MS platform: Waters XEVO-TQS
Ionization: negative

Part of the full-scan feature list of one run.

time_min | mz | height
6.11 | 61.771 | 6.1e6
6.11 | 140.713 | 3.1e6
6.15 | 61.707 | 6.4e6
6.15 | 127.909 | 1.8e6
6.15 | 283.606 | 1.8e6
6.24 | 117.089 | 2.9e6
6.24 | 147.115 | 2.2e6
6.28 | 114.528 | 2.9e6
6.28 | 119.201 | 2.1e6
6.28 | 134.951 | 2.0e6
6.37 | 147.051 | 1.8e6
6.50 | 172.468 | 1.8e6
6.50 | 451.070 | 1.7e6
6.54 | 155.054 | 2.6e6
6.54 | 154.926 | 2.3e6
6.54 | 451.198 | 1.8e6
6.59 | 127.781 | 2.0e6
6.63 | 478.659 | 1.8e6
6.72 | 146.923 | 2.1e6
6.76 | 449.789 | 3.5e6
6.76 | 194.555 | 1.9e6
6.76 | 136.680 | 1.7e6
6.81 | 137.320 | 1.9e6
6.85 | 119.137 | 2.1e6
6.90 | 115.168 | 2.4e6
6.94 | 146.859 | 2.2e6
6.94 | 147.115 | 1.7e6
6.98 | 137.000 | 2.2e6
7.03 | 200.958 | 1.7e6
7.07 | 140.585 | 2.8e6
7.16 | 200.894 | 2.1e6
7.16 | 197.116 | 1.8e6
7.20 | 216.963 | 2.7e6
7.20 | 240.778 | 2.7e6
7.20 | 165.362 | 2.1e6
7.25 | 97.049 | 3.5e6
7.25 | 96.921 | 3.4e6
7.25 | 240.714 | 2.4e6
7.25 | 96.473 | 2.2e6
7.25 | 134.887 | 2.0e6
7.25 | 240.906 | 2.0e6
7.25 | 179.511 | 1.9e6
7.25 | 241.098 | 1.8e6
7.29 | 164.914 | 5.3e6
7.29 | 164.722 | 4.9e6
7.29 | 164.529 | 3.5e6
7.29 | 96.665 | 3.0e6
7.29 | 96.601 | 2.9e6
7.29 | 96.729 | 2.8e6
7.29 | 240.650 | 2.5e6
7.29 | 194.555 | 2.4e6
7.29 | 137.064 | 2.2e6
7.29 | 265.361 | 1.9e6
7.29 | 345.958 | 1.9e6
7.29 | 136.552 | 1.8e6
7.29 | 345.894 | 1.8e6
7.29 | 345.830 | 1.7e6
7.29 | 200.573 | 1.7e6
7.33 | 165.234 | 5.2e6
7.33 | 96.793 | 4.9e6
7.33 | 96.985 | 3.9e6
7.33 | 96.857 | 3.8e6
7.33 | 97.113 | 3.6e6
7.33 | 116.512 | 3.1e6
7.33 | 97.177 | 3.0e6
7.33 | 96.537 | 2.7e6
7.33 | 97.241 | 2.7e6
7.33 | 241.034 | 2.1e6
7.33 | 346.150 | 1.9e6
7.33 | 168.755 | 1.9e6
7.38 | 164.658 | 4.8e6
7.38 | 127.909 | 3.1e6
7.38 | 216.771 | 2.3e6
7.38 | 127.845 | 2.3e6
7.38 | 201.150 | 2.0e6
7.38 | 254.606 | 1.8e6
7.42 | 165.042 | 8.7e6
7.42 | 164.786 | 5.5e6
7.42 | 217.155 | 3.0e6
7.42 | 217.219 | 2.7e6
7.42 | 136.872 | 2.3e6
7.47 | 156.847 | 2.2e6
7.51 | 114.784 | 2.8e6
7.55 | 154.670 | 2.3e6
7.55 | 216.707 | 2.2e6
7.55 | 233.031 | 1.9e6
7.55 | 114.400 | 1.7e6
7.64 | 216.835 | 3.2e6
7.64 | 119.137 | 2.4e6
7.69 | 115.232 | 2.4e6
7.69 | 216.450 | 1.8e6
7.73 | 136.936 | 2.2e6
7.82 | 116.961 | 3.3e6
7.82 | 120.802 | 2.3e6
7.82 | 210.817 | 2.2e6
7.86 | 425.912 | 1.3e7
7.86 | 425.784 | 1.1e7
7.86 | 425.720 | 1.0e7
7.86 | 426.169 | 1.0e7
7.86 | 425.849 | 9.5e6
7.86 | 426.105 | 8.8e6
7.86 | 425.656 | 8.6e6
7.86 | 425.592 | 8.2e6
7.86 | 426.233 | 6.6e6
7.86 | 217.091 | 3.0e6
7.86 | 225.093 | 2.8e6
7.86 | 426.745 | 2.4e6
7.86 | 128.101 | 2.3e6
7.86 | 426.809 | 1.9e6
7.86 | 240.970 | 1.9e6
7.91 | 425.977 | 9.8e6
7.91 | 426.041 | 9.6e6
7.91 | 425.464 | 7.4e6
7.91 | 425.528 | 6.5e6
7.91 | 426.297 | 4.4e6
7.91 | 224.965 | 3.6e6
7.91 | 121.250 | 3.1e6
7.91 | 224.709 | 2.8e6
7.91 | 225.157 | 2.5e6
7.91 | 224.773 | 2.5e6
7.91 | 116.704 | 2.4e6
7.91 | 128.165 | 2.1e6
7.95 | 154.734 | 3.3e6
7.95 | 224.645 | 2.4e6
7.95 | 224.901 | 2.4e6
7.95 | 225.221 | 2.1e6
7.95 | 224.581 | 2.0e6
7.95 | 135.079 | 1.8e6
7.95 | 134.951 | 1.8e6
7.99 | 425.400 | 7.6e6
7.99 | 426.361 | 4.2e6
7.99 | 426.425 | 2.6e6
7.99 | 224.517 | 2.2e6
7.99 | 283.542 | 2.0e6
7.99 | 209.216 | 2.0e6
7.99 | 210.881 | 1.9e6
7.99 | 128.229 | 1.8e6
7.99 | 236.745 | 1.8e6
8.04 | 425.336 | 4.3e6
8.04 | 119.073 | 2.8e6
8.04 | 194.491 | 2.8e6
8.04 | 224.837 | 2.5e6
8.04 | 208.576 | 2.3e6
8.08 | 195.068 | 4.0e6
8.08 | 197.052 | 2.2e6
8.08 | 195.260 | 2.2e6
8.08 | 264.721 | 2.1e6
8.13 | 117.217 | 2.1e6
8.13 | 250.957 | 2.1e6
8.13 | 272.403 | 1.7e6
8.17 | 172.916 | 4.1e6
8.17 | 194.363 | 2.8e6
8.17 | 272.851 | 2.0e6
8.17 | 232.455 | 2.0e6
8.21 | 225.029 | 2.6e6
8.26 | 95.320 | 1.9e6
8.30 | 94.616 | 4.5e6
8.30 | 217.283 | 1.9e6
8.34 | 114.912 | 2.7e6
8.34 | 196.924 | 2.4e6
8.34 | 196.604 | 2.2e6
8.39 | 208.768 | 2.6e6
8.39 | 233.160 | 2.6e6
8.43 | 116.769 | 2.8e6
8.48 | 151.085 | 3.6e6
8.48 | 120.994 | 3.0e6
8.48 | 195.196 | 2.5e6
8.48 | 116.576 | 2.4e6
8.48 | 232.583 | 2.2e6
8.48 | 265.297 | 2.0e6
8.48 | 293.081 | 1.7e6
8.52 | 172.596 | 4.7e6
8.56 | 117.089 | 3.0e6
8.56 | 117.153 | 2.3e6
8.61 | 172.788 | 3.3e6
8.61 | 117.025 | 3.3e6
8.61 | 190.842 | 3.0e6
8.61 | 197.180 | 2.5e6
8.61 | 209.024 | 2.4e6
8.61 | 286.807 | 2.3e6
8.61 | 233.224 | 2.3e6
8.61 | 232.967 | 2.1e6
8.61 | 196.732 | 2.1e6
8.61 | 174.901 | 1.9e6
8.61 | 283.478 | 1.8e6
8.70 | 286.871 | 2.3e6
8.70 | 211.073 | 2.2e6
8.70 | 154.606 | 2.0e6
8.70 | 450.558 | 2.0e6
8.70 | 191.098 | 1.9e6
8.74 | 190.906 | 2.9e6
8.74 | 172.404 | 2.5e6
8.74 | 116.448 | 2.1e6
8.74 | 78.930 | 1.7e6
8.78 | 194.748 | 5.0e6
8.78 | 173.236 | 3.8e6
8.78 | 173.172 | 2.8e6
8.78 | 154.798 | 2.6e6
8.78 | 208.832 | 2.3e6
8.78 | 190.778 | 2.2e6
